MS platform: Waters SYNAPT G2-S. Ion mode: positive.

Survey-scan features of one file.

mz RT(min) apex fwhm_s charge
213.163 10.74 2.7e2 1 -
355.071 10.75 4.2e2 1 -
235.168 10.75 2.6e2 2 -
429.089 10.75 2.9e2 2 -
159.117 10.75 3.9e2 1 -
203.087 10.75 2.8e2 1 -
178.131 10.75 2.4e2 1 -
280.097 10.75 2.7e2 2 -
119.086 10.76 4.2e2 1 -
161.132 10.76 2.7e2 1 -
109.065 10.76 2.8e2 1 -
219.172 10.77 3.7e2 1 -
355.069 10.78 3.7e2 3 -
104.049 10.81 2.4e2 3 -
174.128 10.81 2.7e2 5 -
117.071 10.82 3.1e2 2 -
104.051 10.83 2.5e2 1 -
187.129 10.83 2.6e2 1 -
282.051 10.84 2.5e2 1 -
221.155 10.84 2.9e2 1 -
187.127 10.84 3.9e2 1 -
429.086 10.84 2.5e2 1 -
355.071 10.85 3.3e2 1 -
105.035 10.86 3.2e2 3 -
163.076 10.86 2.8e2 1 -
203.144 10.86 2.4e2 1 -
117.070 10.87 3.0e2 1 -
173.134 10.87 3.0e2 1 -
220.178 10.87 2.7e2 1 -
355.069 10.88 4.2e2 3 -
186.185 10.88 2.5e2 1 -
158.096 10.88 2.4e2 2 -
266.151 10.88 2.6e2 2 -
159.117 10.89 3.6e2 1 -
91.055 10.90 2.4e2 1 -
205.157 10.90 2.4e2 1 -
178.131 10.90 3.8e2 1 -
179.065 10.91 3.3e2 5 -
199.180 10.91 3.8e2 1 -
119.086 10.91 3.2e2 3 -
159.117 10.91 4.1e2 1 -
105.070 10.92 2.8e2 1 -
133.065 10.92 3.2e2 2 -
445.121 10.92 2.6e2 3 -
161.133 10.92 2.5e2 2 -
503.102 10.93 2.4e2 1 -
221.154 10.93 2.4e2 1 -
162.101 10.93 2.8e2 4 -
136.022 10.93 2.8e2 3 -
220.179 10.94 2.8e2 2 -
199.181 10.94 2.5e2 2 -
235.169 10.94 2.4e2 7 -
163.076 10.95 3.2e2 2 -
158.098 10.95 2.7e2 2 -
445.119 10.96 2.8e2 1 -
187.127 10.96 4.0e2 1 -
282.048 10.96 2.4e2 1 -
503.107 10.96 3.6e2 4 -
235.175 10.96 2.7e2 1 -
180.110 10.97 2.6e2 1 -
220.112 10.97 2.5e2 1 -
159.117 10.97 3.0e2 5 -
91.055 10.98 2.5e2 2 -
121.065 10.98 2.5e2 3 -
77.039 11.01 2.8e2 2 -
133.101 11.01 2.4e2 2 -
445.122 11.01 2.5e2 2 -
117.070 11.02 3.0e2 1 -
133.063 11.02 2.5e2 1 -
169.089 11.02 3.7e2 1 -
187.127 11.02 2.5e2 4 -
119.086 11.03 3.5e2 2 -
91.056 11.04 2.6e2 2 -
199.181 11.05 2.8e2 2 -
220.178 11.05 2.5e2 1 -
174.127 11.05 2.7e2 1 -
503.114 11.06 3.7e2 2 -
205.157 11.06 2.5e2 1 -
133.065 11.07 2.9e2 1 -
429.090 11.07 2.8e2 4 -
280.097 11.07 2.7e2 2 -
504.110 11.07 3.1e2 1 -
117.070 11.08 2.6e2 1 -
174.126 11.08 2.6e2 1 -
169.089 11.09 3.9e2 1 -
109.065 11.09 3.1e2 1 -
187.126 11.09 2.9e2 2 -
123.045 11.10 3.2e2 1 -
266.150 11.10 3.0e2 2 -
199.179 11.10 4.3e2 2 -
158.098 11.10 2.9e2 1 -
179.065 11.11 4.3e2 1 -
105.070 11.11 2.6e2 2 -
133.064 11.11 2.5e2 2 -
91.055 11.11 3.3e2 1 -
121.065 11.11 2.7e2 2 -
282.052 11.11 2.4e2 1 -
220.178 11.12 2.4e2 1 -
280.094 11.12 2.7e2 2 -
174.129 11.12 3.0e2 1 -
91.055 11.13 3.1e2 1 -
178.132 11.13 2.9e2 1 -
221.155 11.13 2.4e2 2 -
445.120 11.13 2.7e2 1 -
251.122 11.13 2.5e2 2 -
130.031 11.14 2.7e2 2 -
122.060 11.14 3.4e2 1 -
105.071 11.14 2.5e2 1 -
355.068 11.15 2.4e2 1 -
119.086 11.15 4.1e2 2 -
355.070 11.15 3.7e2 3 -
162.101 11.15 2.6e2 1 -
371.103 11.16 2.6e2 1 -
280.097 11.16 2.9e2 1 -
183.095 11.16 2.7e2 1 -
170.094 11.17 3.3e2 2 -
187.126 11.17 2.9e2 6 -
163.076 11.18 2.8e2 1 -
174.128 11.18 3.1e2 1 -
147.082 11.18 2.7e2 3 -
133.066 11.21 3.9e2 2 -
179.065 11.22 3.9e2 7 -
355.067 11.22 2.8e2 4 -
159.116 11.22 2.6e2 4 -
503.108 11.23 4.1e2 1 -
281.053 11.24 4.2e2 4 -
281.050 11.24 4.2e2 3 1
122.061 11.24 4.1e2 4 -
119.086 11.24 3.8e2 1 -
429.086 11.24 3.2e2 1 -
178.131 11.24 2.7e2 1 -
104.050 11.25 2.8e2 1 -
163.075 11.25 3.1e2 1 -
159.117 11.26 3.2e2 3 -
105.070 11.27 2.5e2 2 -
519.139 11.28 2.6e2 2 -
504.107 11.29 3.3e2 1 -
133.066 11.29 3.3e2 1 -
178.132 11.29 3.2e2 1 -
280.098 11.29 2.7e2 1 -
429.090 11.31 3.9e2 1 -
199.181 11.31 4.2e2 1 -
119.085 11.31 4.2e2 2 -
105.033 11.31 3.1e2 1 -
280.096 11.32 4.2e2 1 -
91.054 11.32 3.1e2 1 -
220.180 11.32 2.5e2 1 -
131.085 11.33 2.9e2 2 -
282.050 11.33 2.6e2 1 -
161.133 11.33 2.5e2 1 -
355.069 11.33 4.2e2 2 -
235.172 11.33 2.6e2 2 -
105.034 11.34 3.8e2 1 -
174.127 11.34 2.7e2 2 -
187.126 11.34 2.6e2 2 -
159.117 11.34 4.2e2 1 -
519.144 11.34 3.2e2 1 -
280.098 11.35 4.4e2 1 -
122.061 11.35 3.6e2 1 -
128.064 11.35 2.4e2 2 -
130.031 11.36 2.7e2 1 -
504.108 11.36 2.7e2 1 -
119.086 11.36 3.4e2 3 -
235.169 11.36 4.1e2 1 -
133.067 11.36 2.4e2 1 -
187.126 11.37 3.5e2 2 -
121.067 11.37 2.7e2 1 -
91.055 11.37 2.8e2 1 -
131.086 11.37 2.6e2 2 -
163.076 11.38 3.3e2 2 -
178.131 11.38 3.0e2 1 -
117.070 11.39 3.4e2 3 -
105.035 11.39 2.7e2 5 -
205.160 11.39 2.5e2 1 -
79.055 11.39 2.5e2 2 -
220.183 11.40 2.9e2 3 -
504.108 11.42 3.0e2 2 -
187.126 11.42 2.9e2 3 -
161.133 11.43 2.5e2 3 -
133.066 11.43 2.5e2 2 -
281.053 11.44 4.2e2 4 -
179.065 11.44 2.8e2 3 -
104.050 11.44 2.5e2 2 -
122.060 11.44 3.9e2 1 -
503.107 11.45 3.4e2 7 -
119.086 11.46 3.1e2 1 -
163.076 11.46 3.9e2 2 -
199.182 11.46 3.5e2 1 -
429.090 11.47 3.2e2 1 -
117.071 11.48 3.3e2 1 -
205.160 11.48 3.0e2 2 -
235.168 11.48 3.8e2 1 -
105.070 11.48 2.8e2 1 -
223.063 11.48 2.4e2 3 -
133.066 11.49 2.5e2 2 -
280.097 11.49 3.5e2 2 -
136.022 11.49 2.7e2 1 -
235.170 11.50 2.4e2 1 -
145.101 11.50 2.5e2 1 -
178.132 11.50 3.9e2 1 -
